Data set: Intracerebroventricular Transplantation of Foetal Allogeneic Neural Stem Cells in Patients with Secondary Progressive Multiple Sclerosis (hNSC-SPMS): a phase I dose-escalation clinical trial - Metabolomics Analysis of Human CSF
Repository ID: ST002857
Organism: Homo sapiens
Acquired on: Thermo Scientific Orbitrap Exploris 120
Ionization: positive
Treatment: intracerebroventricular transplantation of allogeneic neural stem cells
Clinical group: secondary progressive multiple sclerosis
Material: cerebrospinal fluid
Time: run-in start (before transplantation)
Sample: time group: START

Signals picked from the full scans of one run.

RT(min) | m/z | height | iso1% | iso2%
1.00 | 199.9879 | 1.0e5 | - | -
1.00 | 224.0670 | 6.6e4 | - | -
1.00 | 112.5195 | 4.8e4 | - | -
1.01 | 448.2907 | 3.4e5 | 24 | -
1.02 | 281.2475 | 1.3e5 | - | -
1.02 | 369.3516 | 1.1e5 | - | -
1.02 | 113.0295 | 5.2e4 | - | -
1.02 | 187.1263 | 6.5e4 | - | -
1.03 | 117.0548 | 1.3e5 | - | -
1.03 | 101.0118 | 8.1e4 | - | -
1.03 | 195.0876 | 5.6e4 | - | -
1.03 | 269.1384 | 1.2e5 | - | -
1.03 | 239.0114 | 5.6e4 | - | -
1.03 | 173.9589 | 5.0e4 | - | -
1.03 | 298.0816 | 7.9e4 | - | -
1.03 | 537.1498 | 7.1e4 | - | -
1.03 | 279.2319 | 6.9e4 | - | -
1.03 | 595.1558 | 6.3e4 | - | -
1.03 | 556.1728 | 5.8e4 | - | -
1.04 | 90.0551 | 1.3e5 | - | -
1.04 | 197.9848 | 4.6e5 | 8 | -
1.04 | 115.0391 | 1.1e5 | - | -
1.04 | 199.1805 | 6.2e4 | - | -
1.04 | 214.9876 | 5.8e4 | - | -
1.05 | 99.0443 | 1.1e5 | - | -
1.05 | 375.1148 | 7.4e4 | - | -
1.05 | 109.5155 | 6.4e4 | - | -
1.06 | 244.9981 | 1.5e5 | - | -
1.06 | 224.0632 | 1.4e5 | - | -
1.06 | 221.9821 | 8.9e4 | - | -
1.06 | 128.9043 | 6.9e4 | - | -
1.06 | 359.3157 | 3.7e5 | - | -
1.06 | 203.9715 | 9.5e4 | - | -
1.06 | 119.0295 | 7.5e4 | - | -
1.07 | 237.2213 | 1.1e5 | - | -
1.07 | 129.0660 | 1.1e5 | - | -
1.07 | 87.0918 | 7.8e4 | - | -
1.07 | 257.1133 | 6.3e4 | - | -
1.07 | 262.0134 | 6.1e4 | - | -
1.07 | 204.9794 | 4.8e4 | - | -
1.07 | 168.0631 | 1.1e5 | - | -
1.08 | 153.0659 | 2.0e5 | - | -
1.08 | 218.1387 | 1.2e5 | - | -
1.08 | 87.0442 | 9.2e4 | - | -
1.08 | 113.0711 | 5.5e4 | - | -
1.08 | 200.0005 | 1.3e5 | - | -
1.08 | 146.0812 | 1.1e5 | - | -
1.08 | 120.5257 | 4.9e4 | - | -
1.09 | 107.0199 | 1.4e5 | - | -
1.10 | 90.0085 | 6.6e5 | - | -
1.10 | 91.5048 | 2.0e5 | - | -
1.10 | 129.9790 | 5.4e4 | - | -
1.10 | 191.9621 | 4.8e4 | - | -
1.11 | 119.0294 | 6.5e4 | - | -
1.11 | 112.5198 | 7.1e4 | - | -
1.11 | 102.5088 | 5.1e4 | - | -
1.11 | 311.2217 | 4.6e4 | - | -
1.12 | 87.5057 | 5.1e4 | - | -
1.12 | 207.9723 | 4.8e4 | - | -
1.12 | 176.0318 | 4.6e4 | - | -
1.12 | 88.5092 | 6.1e5 | - | -
1.12 | 265.2526 | 7.0e4 | - | -
1.12 | 88.0232 | 5.9e4 | - | -
1.13 | 217.9566 | 1.6e5 | - | -
1.13 | 250.9907 | 4.8e4 | - | -
1.13 | 232.9801 | 6.3e5 | 7 | 4
1.13 | 209.9642 | 8.7e4 | - | -
1.13 | 250.0505 | 4.5e4 | - | -
1.14 | 204.0267 | 1.2e5 | - | -
1.14 | 189.9617 | 6.5e4 | - | -
1.14 | 90.5071 | 5.6e5 | - | -
1.14 | 119.0294 | 5.9e4 | - | -
1.15 | 204.9852 | 7.1e4 | - | -
1.15 | 194.0424 | 6.5e4 | - | -
1.15 | 308.8579 | 4.8e4 | - | -
1.16 | 91.0060 | 1.3e5 | - | -
1.16 | 333.0473 | 4.9e4 | - | -
1.16 | 114.9672 | 7.2e4 | - | -
1.16 | 119.0294 | 6.8e4 | - | -
1.17 | 116.0528 | 2.2e5 | - | -
1.18 | 119.5280 | 1.2e5 | - | -
1.18 | 480.1574 | 8.9e4 | - | -
1.18 | 181.9959 | 5.2e4 | - | -
1.18 | 83.5359 | 9.2e4 | - | -
1.18 | 429.0887 | 6.2e4 | - | -
1.18 | 173.9586 | 5.0e4 | - | -
1.19 | 282.2792 | 7.7e4 | - | -
1.19 | 101.0103 | 5.6e4 | - | -
1.19 | 702.2141 | 5.1e4 | 72 | -
1.19 | 656.2266 | 5.0e4 | - | -
1.19 | 101.5089 | 1.7e5 | - | -
1.19 | 98.0162 | 6.8e4 | - | -
1.20 | 466.1276 | 5.6e4 | - | -
1.20 | 182.9618 | 5.5e4 | - | -
1.22 | 90.5071 | 5.1e5 | - | -
1.22 | 269.2475 | 5.2e4 | - | -
1.22 | 101.0199 | 4.6e4 | - | -
1.23 | 465.1271 | 1.9e5 | - | -
1.23 | 155.0028 | 6.5e4 | - | -
1.24 | 234.9470 | 1.7e5 | - | -
1.24 | 176.0134 | 9.2e4 | - | -
1.25 | 100.0141 | 1.9e5 | - | -
1.25 | 456.1682 | 6.2e4 | - | -
1.25 | 170.4880 | 6.2e4 | - | -
1.25 | 112.5197 | 5.9e4 | - | -
1.25 | 111.0442 | 4.6e4 | - | -
1.26 | 90.5071 | 5.0e5 | - | -
1.27 | 167.0554 | 1.8e5 | - | -
1.27 | 98.0161 | 6.7e4 | - | -
1.28 | 249.9573 | 4.9e4 | - | -
1.28 | 314.2771 | 1.8e5 | - | -
1.29 | 90.5071 | 5.0e5 | - | -
1.30 | 299.0793 | 6.4e4 | - | -
1.30 | 374.0973 | 6.0e4 | - | -
1.30 | 89.0109 | 4.8e4 | - | -
1.30 | 160.9719 | 4.7e4 | - | -
1.30 | 101.0599 | 7.3e4 | - | -
1.30 | 146.0529 | 7.1e4 | - | -
1.31 | 338.3418 | 4.9e4 | - | -
1.31 | 167.9634 | 1.4e5 | - | -
1.31 | 555.1763 | 8.3e4 | - | -
1.32 | 391.0912 | 1.1e5 | - | -
1.32 | 68.9935 | 4.0e5 | - | -
1.32 | 119.0294 | 7.3e4 | - | -
1.32 | 267.2683 | 5.4e4 | - | -
1.33 | 124.0394 | 1.2e5 | - | -
1.34 | 135.0805 | 5.2e4 | - | -
1.34 | 299.0618 | 1.0e5 | - | -
1.34 | 117.5302 | 6.1e4 | - | -
1.34 | 77.9988 | 7.8e5 | - | -
1.34 | 101.0963 | 1.7e5 | - | -
1.34 | 122.0683 | 4.5e4 | - | -
1.35 | 367.1501 | 1.6e5 | - | -
1.36 | 143.0396 | 9.3e4 | - | -
1.36 | 262.0922 | 7.6e4 | - | -
1.36 | 263.2370 | 5.7e4 | - | -
1.36 | 284.2948 | 5.0e4 | - | -
1.37 | 77.0011 | 6.8e4 | - | -
1.37 | 181.9959 | 5.2e4 | - | -
1.37 | 99.0108 | 1.8e5 | - | -
1.37 | 284.2665 | 7.2e4 | - | -
1.38 | 100.5129 | 5.5e4 | - | -
1.38 | 110.5417 | 4.9e4 | - | -
1.39 | 283.2632 | 2.9e5 | - | -
1.39 | 81.5206 | 2.8e5 | - | -
1.39 | 113.5281 | 8.6e4 | - | -
1.39 | 112.5197 | 6.4e4 | - | -
1.39 | 91.0277 | 5.7e4 | - | -
1.39 | 373.1046 | 5.1e4 | - | -
1.39 | 331.9157 | 4.8e4 | - | -
1.39 | 239.2369 | 1.3e5 | - | -
1.40 | 70.0125 | 1.5e5 | - | -
1.40 | 116.5243 | 4.8e4 | - | -
1.40 | 304.8915 | 8.4e4 | - | -
1.41 | 297.0825 | 3.7e5 | - | -
1.41 | 161.9696 | 8.2e4 | - | -
1.41 | 158.0029 | 3.9e5 | - | -
1.41 | 119.0295 | 8.5e4 | - | -
1.41 | 172.0055 | 8.1e4 | - | -
1.41 | 155.1067 | 7.4e4 | - | -
1.41 | 96.9610 | 5.3e4 | - | -
1.41 | 162.9981 | 4.7e4 | - | -
1.42 | 90.5071 | 5.1e5 | - | -
1.42 | 464.1304 | 2.7e5 | - | -
1.42 | 157.9738 | 8.5e4 | - | -
1.42 | 251.2006 | 6.3e4 | - | -
1.42 | 131.9744 | 7.3e5 | - | -
1.42 | 87.0806 | 2.5e5 | - | -
1.42 | 183.9885 | 1.7e5 | - | -
1.42 | 186.9809 | 1.6e5 | - | -
1.42 | 84.0809 | 1.4e5 | - | -
1.42 | 201.9909 | 8.2e4 | - | -
1.42 | 243.1955 | 4.5e4 | - | -
1.42 | 281.0513 | 4.4e4 | - | -
1.43 | 79.0179 | 2.0e5 | - | -
1.43 | 86.0064 | 7.8e4 | - | -
1.43 | 171.9591 | 7.2e4 | - | -
1.43 | 149.0597 | 4.6e4 | - | -
1.43 | 107.0199 | 1.4e5 | - | -
1.43 | 188.0004 | 1.0e5 | - | -
1.43 | 107.5175 | 5.5e4 | - | -
1.44 | 112.5279 | 4.4e5 | - | -
1.44 | 255.2319 | 2.8e5 | - | -
1.44 | 101.0599 | 7.9e4 | - | -
1.45 | 200.9723 | 2.3e5 | - | -
1.45 | 154.9669 | 1.0e5 | - | -
1.45 | 303.2530 | 8.8e4 | - | -
1.45 | 101.0118 | 8.9e4 | - | -
1.45 | 114.9643 | 8.7e4 | - | -
1.45 | 140.9618 | 7.3e4 | - | -
1.46 | 114.9717 | 1.7e5 | - | -
1.46 | 160.9643 | 1.0e5 | - | -
1.46 | 178.9907 | 7.6e4 | - | -
1.46 | 256.2352 | 6.6e4 | - | -
1.46 | 119.0295 | 7.6e4 | - | -
1.46 | 296.0380 | 6.2e4 | - | -
1.47 | 120.0809 | 6.1e5 | 10 | -
1.47 | 287.8889 | 1.2e5 | - | -
1.47 | 184.4854 | 6.1e4 | - | -
1.47 | 257.2475 | 5.5e4 | - | -
1.47 | 159.9620 | 5.8e4 | - | -
1.47 | 87.5056 | 4.7e4 | - | -
1.48 | 119.0857 | 5.4e5 | - | -
1.48 | 139.9633 | 1.8e5 | - | -
1.48 | 125.9864 | 9.3e4 | - | -
1.48 | 629.1955 | 7.8e4 | - | -
1.48 | 282.9104 | 7.4e4 | - | -
1.48 | 155.9936 | 6.5e4 | - | -
1.48 | 148.0185 | 5.5e4 | - | -
1.48 | 142.9619 | 1.1e5 | - | -
1.48 | 120.0237 | 7.6e4 | - | -
1.48 | 183.9856 | 6.9e4 | - | -
1.48 | 255.3755 | 5.3e4 | - | -
1.48 | 151.9497 | 2.4e5 | - | -
1.48 | 108.5177 | 1.4e5 | - | -
1.48 | 98.0162 | 6.5e4 | - | -
1.49 | 176.9719 | 4.7e5 | - | -
1.49 | 130.9665 | 2.9e5 | - | -
1.49 | 117.0548 | 1.2e5 | - | -
1.49 | 130.0080 | 9.0e4 | - | -
1.49 | 157.0859 | 5.8e4 | - | -
1.49 | 153.1274 | 4.9e4 | - | -
1.49 | 171.9929 | 3.6e5 | - | -
1.49 | 167.9985 | 9.9e4 | - | -
1.49 | 241.2162 | 5.2e4 | - | -
1.49 | 259.8943 | 4.9e4 | - | -
1.50 | 87.5057 | 4.6e4 | - | -
1.50 | 101.1075 | 4.5e4 | - | -
1.51 | 148.9770 | 2.9e5 | - | -
1.51 | 119.0295 | 9.9e4 | - | -
1.51 | 112.5197 | 5.2e4 | - | -
1.52 | 276.8967 | 9.1e4 | - | -
1.52 | 294.8628 | 5.0e4 | - | -
1.52 | 88.0232 | 5.1e4 | - | -
1.52 | 90.5071 | 5.1e5 | - | -
1.52 | 99.0125 | 4.3e5 | - | -
1.53 | 101.0117 | 8.1e4 | - | -
1.53 | 112.9670 | 7.3e4 | - | -
1.53 | 113.0599 | 6.5e4 | - | -
1.53 | 156.9660 | 1.4e5 | - | -
1.53 | 235.9598 | 4.9e4 | - | -
1.54 | 110.5417 | 4.6e4 | - | -
1.54 | 95.0857 | 4.5e4 | - | -
1.54 | 78.9990 | 8.2e4 | - | -
1.54 | 110.0602 | 5.6e4 | - | -
1.54 | 112.5197 | 4.6e4 | - | -
1.56 | 90.5071 | 4.7e5 | - | -
1.56 | 143.9590 | 8.5e4 | - | -
1.56 | 87.5055 | 4.8e4 | - | -
1.57 | 100.0759 | 5.7e5 | - | -
1.57 | 71.0290 | 5.5e4 | - | -
1.57 | 167.0128 | 4.7e4 | - | -
1.57 | 153.9485 | 1.5e5 | - | -
1.57 | 181.9959 | 4.5e4 | - | -
1.58 | 120.0890 | 6.0e4 | - | -
1.58 | 169.9602 | 9.3e4 | - | -
1.61 | 90.5071 | 4.6e5 | - | -
1.61 | 103.0392 | 2.0e5 | - | -
1.61 | 112.5198 | 5.1e4 | - | -
1.61 | 156.0421 | 6.1e4 | - | -
1.62 | 121.0649 | 3.8e5 | - | -
1.63 | 101.0118 | 7.0e4 | - | -
1.64 | 184.9609 | 5.5e4 | - | -
1.64 | 441.1886 | 6.9e4 | - | -
1.66 | 630.1921 | 5.5e4 | - | -
1.66 | 149.9528 | 3.9e5 | - | -
1.68 | 90.5071 | 4.3e5 | - | -
1.68 | 112.5196 | 5.0e4 | - | -
1.70 | 271.2268 | 5.0e5 | - | -
1.70 | 173.0807 | 7.9e4 | - | -
1.70 | 143.0703 | 5.6e4 | - | -
1.71 | 299.2581 | 2.6e5 | - | -
1.72 | 194.1176 | 1.3e5 | - | -
1.73 | 157.0859 | 6.5e4 | - | -
1.74 | 252.0727 | 3.4e5 | - | -
1.74 | 247.1665 | 1.3e5 | - | -
1.74 | 119.0295 | 8.1e4 | - | -
1.74 | 411.0938 | 4.5e4 | - | -
1.75 | 220.1180 | 1.4e5 | - | -
1.76 | 219.1068 | 5.8e5 | - | -
1.76 | 232.1543 | 2.9e5 | 11 | -
1.76 | 659.8398 | 2.5e5 | - | -
1.76 | 659.6729 | 2.4e5 | - | -
1.76 | 204.9668 | 8.9e4 | - | -
1.76 | 275.8888 | 7.4e4 | - | -
1.76 | 133.9747 | 5.1e4 | - | -
1.76 | 165.9829 | 4.7e4 | - | -
1.76 | 186.9562 | 7.7e5 | - | -
1.76 | 173.1284 | 2.9e5 | - | -
1.76 | 149.9559 | 1.8e5 | - | -
1.76 | 303.8837 | 1.7e5 | - | -
1.76 | 292.3757 | 1.4e5 | - | -
1.76 | 166.0862 | 1.2e5 | - | -
1.76 | 195.1227 | 6.4e4 | - | -
1.77 | 199.9879 | 2.7e5 | - | -
1.77 | 217.1045 | 1.4e5 | - | -
1.77 | 155.1179 | 9.4e4 | - | -
1.77 | 298.0969 | 6.2e5 | - | -
1.77 | 247.1288 | 3.3e5 | - | -
1.77 | 157.0836 | 2.9e5 | - | -
1.77 | 229.1547 | 8.1e4 | - | -
1.77 | 174.1125 | 7.3e4 | - | -
1.77 | 145.9792 | 6.7e4 | - | -
1.77 | 145.0353 | 4.5e4 | - | -
1.78 | 258.2177 | 1.5e5 | - | -
1.78 | 586.4643 | 1.5e5 | - | -
1.78 | 136.1122 | 1.1e5 | - | -
1.78 | 217.0343 | 5.9e4 | - | -
1.78 | 259.0137 | 5.7e4 | - | -
1.78 | 189.9798 | 5.1e4 | - | -
1.78 | 141.0911 | 5.1e4 | - | -
1.78 | 261.1308 | 3.0e5 | - | -
1.78 | 152.1070 | 2.5e5 | - | -
1.78 | 239.1489 | 2.3e5 | - | -
1.78 | 112.5197 | 1.0e5 | - | -
1.78 | 146.1175 | 8.4e4 | - | -
1.78 | 101.0599 | 7.2e4 | - | -
1.78 | 100.1123 | 5.3e4 | - | -
1.78 | 147.0309 | 4.9e4 | - | -
1.78 | 224.9884 | 4.5e4 | - | -
1.79 | 156.1019 | 5.1e5 | - | -
1.79 | 178.0838 | 2.1e5 | - | -
1.79 | 159.0916 | 2.0e5 | - | -
1.79 | 231.1202 | 1.7e5 | - | -
1.79 | 146.0600 | 1.5e5 | - | -
1.79 | 266.8835 | 1.0e5 | - | -
1.79 | 112.0759 | 9.7e4 | - | -
1.79 | 155.0703 | 8.3e4 | - | -
1.79 | 83.0604 | 6.2e4 | - | -
1.79 | 227.9828 | 5.8e4 | - | -
1.79 | 171.1013 | 5.3e4 | - | -
1.79 | 259.4018 | 4.6e4 | - | -
1.79 | 434.0443 | 7.1e5 | - | -
1.79 | 261.1445 | 3.8e5 | - | -
1.79 | 316.2119 | 2.6e5 | - | -
1.79 | 181.0720 | 1.7e5 | - | -
1.79 | 173.0808 | 5.3e4 | - | -
1.79 | 119.5231 | 4.4e4 | - | -
1.79 | 195.1128 | 3.9e5 | - | -
1.79 | 244.1543 | 2.5e5 | - | -
1.79 | 305.1571 | 1.9e5 | - | -
1.79 | 283.1751 | 1.6e5 | - | -
1.79 | 197.1284 | 1.4e5 | - | -
1.79 | 209.1648 | 1.2e5 | - | -
1.79 | 115.0755 | 8.8e4 | - | -
1.80 | 295.1289 | 1.8e5 | - | -
1.80 | 158.0965 | 1.7e5 | - | -
1.80 | 158.1176 | 1.6e5 | - | -
1.80 | 158.9860 | 8.8e4 | - | -
1.80 | 183.0992 | 4.6e5 | - | -
1.80 | 344.2280 | 2.4e5 | - | -
1.80 | 349.1834 | 1.2e5 | - | -
1.80 | 910.0506 | 7.4e4 | - | -
1.80 | 365.1935 | 6.0e4 | - | -
1.80 | 560.1319 | 5.7e4 | - | -
1.80 | 169.0347 | 5.4e4 | - | -
1.80 | 125.0962 | 5.2e4 | - | -
1.80 | 142.0863 | 5.0e4 | - | -
1.80 | 98.0162 | 4.5e4 | - | -
1.81 | 285.1000 | 3.0e5 | - | -
1.81 | 744.5909 | 1.9e5 | - | -
1.81 | 150.1277 | 1.5e5 | - | -
1.81 | 143.1067 | 1.4e5 | - | -
1.81 | 172.0402 | 7.2e4 | - | -
1.81 | 225.1096 | 1.0e5 | - | -
1.82 | 890.5141 | 8.1e5 | - | -
1.82 | 835.9822 | 7.7e5 | - | -
1.82 | 835.7948 | 7.5e5 | - | -
1.82 | 891.7805 | 7.2e5 | - | -
1.82 | 786.8064 | 6.8e5 | - | -
1.82 | 835.7317 | 6.6e5 | 29 | -
1.82 | 834.7967 | 6.2e5 | - | -
1.82 | 786.8657 | 6.0e5 | - | -
1.82 | 954.1928 | 5.3e5 | - | -
1.82 | 954.9065 | 5.0e5 | 108 | -
1.82 | 891.8466 | 5.0e5 | - | -
1.82 | 786.7477 | 4.9e5 | - | -
1.82 | 786.9237 | 4.6e5 | - | -
1.82 | 786.5713 | 4.2e5 | - | -
1.82 | 834.8565 | 4.0e5 | - | -
1.82 | 835.6691 | 3.7e5 | 128 | -
1.82 | 891.9128 | 3.5e5 | - | -
1.82 | 891.3135 | 3.3e5 | - | -
1.82 | 953.8358 | 3.0e5 | - | -
1.82 | 891.9804 | 2.9e5 | - | -
1.82 | 891.2451 | 2.8e5 | - | -
1.82 | 836.2333 | 2.7e5 | 71 | -
1.82 | 785.9837 | 2.4e5 | - | -
1.82 | 956.5499 | 1.6e5 | - | -
1.82 | 163.0342 | 9.0e4 | - | -
1.82 | 90.5070 | 4.6e5 | - | -
1.82 | 954.9761 | 4.6e5 | 119 | -
1.82 | 890.3806 | 4.0e5 | - | -
1.82 | 890.6480 | 3.9e5 | - | -
1.82 | 830.3566 | 1.4e5 | - | -
1.82 | 884.7111 | 1.0e5 | - | -
1.82 | 119.0138 | 5.3e4 | - | -
1.83 | 743.2068 | 1.3e5 | - | -
1.83 | 265.1183 | 7.6e5 | - | -
1.83 | 112.5193 | 1.3e5 | - | -
